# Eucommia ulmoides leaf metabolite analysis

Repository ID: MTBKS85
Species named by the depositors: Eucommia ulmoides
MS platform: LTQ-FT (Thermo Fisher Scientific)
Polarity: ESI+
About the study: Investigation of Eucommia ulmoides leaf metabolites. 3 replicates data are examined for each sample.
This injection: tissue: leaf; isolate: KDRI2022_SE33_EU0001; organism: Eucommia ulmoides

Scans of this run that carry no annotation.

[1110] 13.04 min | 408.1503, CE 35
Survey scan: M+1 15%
211.070  100.0, 372.898  86.2, 193.109  36.5, 389.989  34.3, 372.135  11.2, 175.101  8.7, 355.000  8.1, 336.974  6.9

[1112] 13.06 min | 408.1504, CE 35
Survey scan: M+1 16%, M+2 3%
210.951  100.0, 372.897  79.8, 193.031  31.5, 389.986  24.0, 372.207  18.3, 354.998  8.8, 175.152  8.3, 337.049  6.2

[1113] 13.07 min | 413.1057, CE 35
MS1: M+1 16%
395.125  100.0, 233.103  63.7, 203.056  16.9, 251.043  8.3, 185.018  7.3, 369.157  6.8, 215.080  6.1

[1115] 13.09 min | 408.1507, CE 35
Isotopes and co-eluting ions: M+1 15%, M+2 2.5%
211.007  100.0, 372.801  74.5, 193.106  28.6, 390.003  20.5, 372.124  13.4, 354.996  7.3, 175.083  5.4, 336.981  4.6

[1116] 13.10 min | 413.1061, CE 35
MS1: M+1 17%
395.123  100.0, 233.041  71.5, 203.154  14.0, 215.130  7.0, 185.085  7.0, 251.139  6.5, 369.242  5.9, 377.211  2.2, 351.166  2.2

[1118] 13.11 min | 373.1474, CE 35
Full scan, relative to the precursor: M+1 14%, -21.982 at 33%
211.165  100.0, 203.122  99.8, 193.086  37.3, 355.146  15.6, 253.159  4.7, 185.032  4.6, 201.091  4.3, 325.214  2.9

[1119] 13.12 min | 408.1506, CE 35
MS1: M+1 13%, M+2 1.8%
211.056  100.0, 372.947  86.2, 193.050  28.8, 372.268  18.6, 389.919  13.1, 354.883  11.7, 175.076  5.7, 337.051  4.9, 282.034  2.2

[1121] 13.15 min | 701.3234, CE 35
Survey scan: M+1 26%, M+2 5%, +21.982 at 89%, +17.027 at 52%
511.156  100.0, 351.074  74.0, 337.383  71.1, 682.616  57.6, 683.536  40.4, 350.411  35.9, 655.183  35.2, 349.193  34.4, 665.135  33.2, 368.693  28.4, 478.381  26.8, 606.954  23.0, 389.240  22.1, 641.209  22.0, 559.549  20.6, 311.152  20.5, 537.525  20.1, 611.142  18.4

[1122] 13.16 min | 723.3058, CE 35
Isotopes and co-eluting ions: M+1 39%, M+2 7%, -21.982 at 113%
373.173  100.0, 705.362  99.4, 625.141  51.9, 381.169  32.2, 607.304  24.6, 608.325  21.6, 480.183  19.9, 704.706  11.0, 543.239  10.3, 561.178  6.5, 431.926  5.4, 253.205  5.2, 687.240  4.8, 547.315  4.5, 548.277  3.5, 269.249  3.2, 462.047  3.2, 513.423  3.1

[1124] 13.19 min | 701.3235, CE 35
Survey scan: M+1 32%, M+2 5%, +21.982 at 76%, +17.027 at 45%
683.196  100.0, 665.413  65.0, 632.480  63.2, 458.239  56.8, 390.341  56.0, 511.361  52.8, 672.153  48.1, 642.333  44.6, 341.175  42.8, 539.131  40.8, 654.709  39.8, 685.371  37.3, 626.114  36.3, 611.237  34.9, 549.723  31.0, 641.411  26.9, 516.815  26.2, 349.064  24.9

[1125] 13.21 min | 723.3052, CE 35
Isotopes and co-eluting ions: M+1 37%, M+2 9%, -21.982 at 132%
705.207  100.0, 373.223  91.9, 625.112  72.6, 381.104  49.9, 608.205  29.0, 607.123  23.5, 687.203  17.3, 480.260  15.5, 389.186  11.3, 532.166  6.8, 479.526  6.2, 509.155  5.1, 543.357  5.1, 513.298  4.5, 563.036  4.4, 677.261  4.3, 590.204  3.7, 367.338  3.5

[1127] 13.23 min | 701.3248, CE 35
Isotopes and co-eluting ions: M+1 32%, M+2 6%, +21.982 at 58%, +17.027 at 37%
683.216  100.0, 362.298  64.8, 567.263  62.0, 336.913  53.9, 406.351  48.7, 619.478  47.4, 521.346  44.0, 441.168  43.3, 629.197  34.8, 271.189  27.3, 641.563  25.5, 333.115  19.6, 498.051  19.5, 390.049  18.9, 514.474  18.5, 424.947  17.6, 519.266  15.8, 269.185  15.7

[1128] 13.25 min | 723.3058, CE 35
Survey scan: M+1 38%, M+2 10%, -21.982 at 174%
373.167  100.0, 705.171  5.8, 625.059  2.5

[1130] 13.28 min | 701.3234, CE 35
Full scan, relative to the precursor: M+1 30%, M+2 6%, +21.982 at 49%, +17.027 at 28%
511.310  100.0, 682.821  76.2, 368.155  51.8, 671.536  51.6, 673.359  47.7, 569.371  45.4, 539.311  43.9, 408.117  38.7, 350.209  38.5, 351.166  37.9, 529.463  36.4, 525.768  36.2, 613.450  31.1, 405.124  29.3, 381.117  28.3, 683.424  27.0, 521.256  26.5, 311.381  25.0

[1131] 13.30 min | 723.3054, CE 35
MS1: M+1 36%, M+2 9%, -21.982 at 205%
705.217  100.0, 373.222  82.2, 625.237  44.1, 607.162  27.0, 608.284  22.9, 677.238  12.9, 680.143  12.5, 680.907  10.8, 687.122  10.8, 372.248  9.3, 389.208  8.8, 590.155  8.5, 543.224  8.1, 480.133  7.6, 524.616  6.1, 381.040  5.9, 451.184  5.8, 561.008  5.5

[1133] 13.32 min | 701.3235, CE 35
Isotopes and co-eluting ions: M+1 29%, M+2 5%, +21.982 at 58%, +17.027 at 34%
683.283  100.0, 526.360  77.2, 389.015  73.2, 585.027  36.4, 611.009  27.3, 514.241  23.4, 669.354  22.9, 271.011  21.6, 265.034  21.1, 359.187  20.3, 672.087  19.8, 294.823  19.4, 412.257  17.5, 653.310  17.5, 341.214  17.3, 303.160  17.0, 332.326  16.5, 493.021  15.4

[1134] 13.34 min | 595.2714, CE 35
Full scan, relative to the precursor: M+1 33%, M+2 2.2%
577.219  100.0, 245.179  71.4, 434.229  43.6, 383.322  29.2, 389.105  28.5, 422.281  9.8, 351.090  9.5, 551.132  7.8, 365.198  6.7, 195.152  6.5, 415.103  6.2, 563.264  6.2, 396.900  5.7, 368.222  5.0, 491.995  4.5, 390.269  3.9, 373.192  3.8, 545.157  3.8

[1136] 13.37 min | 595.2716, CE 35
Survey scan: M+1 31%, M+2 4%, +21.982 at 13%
245.025  100.0, 577.211  67.3, 434.110  41.0, 351.122  20.8, 389.097  16.9, 397.379  9.0, 383.299  7.6, 563.268  5.1, 559.028  4.6, 551.082  4.5, 396.732  4.1, 420.224  3.8, 195.026  3.8, 422.125  3.7, 415.014  3.2, 532.857  3.0, 365.304  2.4, 230.238  2.4

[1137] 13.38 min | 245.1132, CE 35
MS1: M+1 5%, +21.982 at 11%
163.038  100.0, 146.044  4.2

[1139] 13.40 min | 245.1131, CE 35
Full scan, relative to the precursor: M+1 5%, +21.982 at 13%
163.063  100.0, 146.072  4.5

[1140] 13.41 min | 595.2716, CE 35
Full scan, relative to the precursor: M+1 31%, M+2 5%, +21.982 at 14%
244.988  100.0, 577.170  51.9, 351.065  49.1, 434.234  42.9, 383.233  26.0, 415.239  21.8, 397.279  15.5, 563.256  14.6, 195.102  11.5, 496.101  8.3, 389.089  8.1, 433.057  6.7, 535.164  6.3, 422.209  6.1, 381.097  5.8, 520.192  5.6, 578.374  5.5, 263.029  5.3

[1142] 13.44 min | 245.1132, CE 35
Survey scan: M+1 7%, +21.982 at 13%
163.066  100.0, 146.121  4.1

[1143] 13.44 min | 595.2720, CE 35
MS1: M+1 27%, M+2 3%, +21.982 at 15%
577.168  100.0, 434.290  88.1, 351.210  82.3, 245.029  75.0, 383.246  61.6, 397.276  38.0, 549.099  17.4, 502.995  15.1, 421.983  14.3, 382.308  13.3, 563.293  13.1, 368.310  10.1, 354.175  9.5, 381.105  9.1, 497.203  8.8, 365.431  8.5, 555.264  7.5, 509.407  6.6

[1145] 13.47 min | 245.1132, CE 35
163.074  100.0, 146.041  4.4

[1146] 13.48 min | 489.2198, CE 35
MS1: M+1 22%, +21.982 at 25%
245.089  100.0, 163.118  71.7, 471.133  22.6, 146.145  13.8, 145.105  9.6, 315.059  4.8, 480.142  4.0, 327.261  3.5, 369.147  2.5, 442.995  2.5, 357.385  2.1, 332.897  2.1, 447.968  2.0

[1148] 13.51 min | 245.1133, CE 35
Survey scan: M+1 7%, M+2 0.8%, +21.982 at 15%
163.042  100.0, 146.071  4.2

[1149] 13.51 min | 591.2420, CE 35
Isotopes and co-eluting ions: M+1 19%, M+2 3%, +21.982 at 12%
573.083  100.0, 570.963  76.2, 245.111  47.5, 465.155  32.1, 493.071  20.8, 491.104  19.5, 475.194  18.8, 474.563  15.8, 428.871  15.8, 559.266  15.1, 393.249  14.1, 369.370  11.0, 555.113  10.9, 468.779  10.8, 515.111  10.6, 381.023  10.5, 327.242  10.3, 541.821  10.3

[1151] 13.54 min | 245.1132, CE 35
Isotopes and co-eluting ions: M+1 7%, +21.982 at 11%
163.085  100.0, 146.102  4.0

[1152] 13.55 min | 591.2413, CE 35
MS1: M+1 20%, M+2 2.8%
573.064  100.0, 559.279  41.4, 571.091  35.5, 411.057  27.7, 379.172  23.4, 475.961  22.2, 418.193  20.7, 393.204  20.3, 493.092  20.1, 347.994  16.3, 244.958  16.2, 491.180  15.5, 585.112  15.1, 550.961  14.8, 565.737  14.8, 544.976  14.7, 305.000  13.1, 549.457  12.1

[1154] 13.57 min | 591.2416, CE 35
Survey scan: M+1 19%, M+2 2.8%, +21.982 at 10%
573.097  100.0, 571.042  30.3, 395.140  19.6, 556.634  18.1, 411.098  17.2, 429.117  17.1, 474.973  14.8, 393.391  13.6, 379.311  13.2, 245.025  13.1, 552.309  13.1, 559.148  13.0, 529.556  12.5, 406.857  12.2, 430.450  9.9, 428.111  9.3, 435.746  9.2, 427.032  9.0
